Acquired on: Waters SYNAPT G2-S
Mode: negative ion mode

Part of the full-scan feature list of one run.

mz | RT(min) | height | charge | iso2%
1031.577 | 3.80 | 1.6e2 | - | -
102.957 | 3.80 | 1.5e2 | - | -
724.508 | 3.85 | 2.7e2 | - | -
337.238 | 3.85 | 2.3e2 | - | -
327.218 | 3.85 | 2.3e2 | - | -
367.286 | 3.85 | 2.2e2 | - | -
669.460 | 3.85 | 2.2e2 | - | -
263.166 | 3.85 | 2.1e2 | - | -
146.985 | 3.85 | 2.0e2 | - | -
285.171 | 3.85 | 2.0e2 | - | -
489.279 | 3.85 | 1.8e2 | - | -
211.134 | 3.85 | 1.8e2 | - | -
159.066 | 3.85 | 1.7e2 | - | -
449.294 | 3.85 | 1.7e2 | - | -
569.301 | 3.85 | 1.6e2 | - | -
600.378 | 3.85 | 1.6e2 | - | -
193.052 | 3.85 | 1.6e2 | - | -
215.165 | 3.85 | 1.5e2 | - | -
209.010 | 3.85 | 1.3e2 | - | -
193.099 | 3.85 | 1.3e2 | - | -
493.373 | 3.85 | 1.2e2 | - | -
471.333 | 3.93 | 2.5e2 | - | -
323.151 | 3.93 | 2.5e2 | - | -
377.161 | 3.93 | 2.2e2 | - | -
337.179 | 3.93 | 2.2e2 | - | -
337.187 | 3.93 | 2.1e2 | - | -
295.188 | 3.93 | 1.9e2 | - | -
287.187 | 3.93 | 1.8e2 | - | -
100.926 | 3.93 | 1.8e2 | - | -
220.147 | 3.93 | 1.8e2 | - | -
365.160 | 3.93 | 1.7e2 | - | -
407.247 | 3.93 | 1.6e2 | - | -
287.223 | 3.93 | 1.6e2 | - | -
251.018 | 3.93 | 1.5e2 | - | -
459.326 | 3.93 | 1.2e2 | - | -
315.254 | 3.98 | 2.7e2 | - | -
331.123 | 3.98 | 2.6e2 | - | -
441.301 | 3.98 | 2.2e2 | - | -
409.190 | 3.98 | 1.9e2 | - | -
381.157 | 3.98 | 1.6e2 | - | -
249.117 | 4.03 | 2.7e2 | - | -
327.255 | 4.03 | 2.3e2 | - | -
443.303 | 4.03 | 2.2e2 | - | -
1031.577 | 4.03 | 2.1e2 | - | -
395.170 | 4.03 | 2.0e2 | - | -
617.356 | 4.03 | 2.0e2 | - | -
185.963 | 4.03 | 1.9e2 | - | -
171.983 | 4.03 | 1.9e2 | - | -
251.096 | 4.03 | 1.7e2 | - | -
405.191 | 4.03 | 1.7e2 | - | -
354.203 | 4.03 | 1.7e2 | - | -
355.286 | 4.03 | 1.5e2 | - | -
423.166 | 4.03 | 1.4e2 | - | -
291.080 | 4.03 | 1.4e2 | - | -
255.125 | 4.03 | 1.3e2 | - | -
381.195 | 4.08 | 2.7e2 | - | -
337.168 | 4.08 | 2.6e2 | - | -
499.365 | 4.08 | 2.3e2 | - | -
185.082 | 4.08 | 1.8e2 | - | -
409.312 | 4.08 | 1.7e2 | - | -
241.109 | 4.08 | 1.4e2 | - | -
658.401 | 4.13 | 2.6e2 | - | -
129.976 | 4.13 | 2.0e2 | - | -
413.195 | 4.13 | 1.8e2 | - | -
323.222 | 4.13 | 1.7e2 | - | -
527.397 | 4.13 | 1.5e2 | - | -
313.164 | 4.18 | 2.7e2 | - | -
269.139 | 4.18 | 2.3e2 | - | -
227.129 | 4.18 | 2.3e2 | - | -
249.035 | 4.18 | 2.1e2 | - | -
405.268 | 4.18 | 2.0e2 | - | -
225.150 | 4.18 | 2.0e2 | - | -
229.145 | 4.18 | 1.9e2 | - | -
357.162 | 4.18 | 1.9e2 | - | -
544.316 | 4.18 | 1.9e2 | - | -
369.177 | 4.18 | 1.9e2 | - | -
283.154 | 4.18 | 1.9e2 | - | -
467.306 | 4.18 | 1.7e2 | - | -
310.149 | 4.18 | 1.6e2 | - | -
215.166 | 4.18 | 1.6e2 | - | -
325.145 | 4.18 | 1.3e2 | - | -
397.232 | 4.23 | 2.6e2 | - | -
283.192 | 4.23 | 2.6e2 | - | -
1017.659 | 4.23 | 2.4e2 | - | -
171.103 | 4.23 | 2.4e2 | - | -
393.233 | 4.23 | 1.9e2 | - | -
327.264 | 4.23 | 1.8e2 | - | -
217.110 | 4.23 | 1.5e2 | - | -
426.246 | 4.23 | 1.3e2 | - | -
353.163 | 4.28 | 2.5e2 | - | -
963.650 | 4.28 | 2.4e2 | - | -
245.984 | 4.28 | 2.3e2 | - | -
489.301 | 4.28 | 1.9e2 | - | -
323.158 | 4.28 | 1.8e2 | - | -
380.159 | 4.28 | 1.7e2 | - | -
222.086 | 4.28 | 1.6e2 | - | -
167.035 | 4.28 | 1.5e2 | - | -
817.512 | 4.28 | 1.4e2 | - | -
351.253 | 4.33 | 2.6e2 | - | -
167.107 | 4.33 | 2.5e2 | - | -
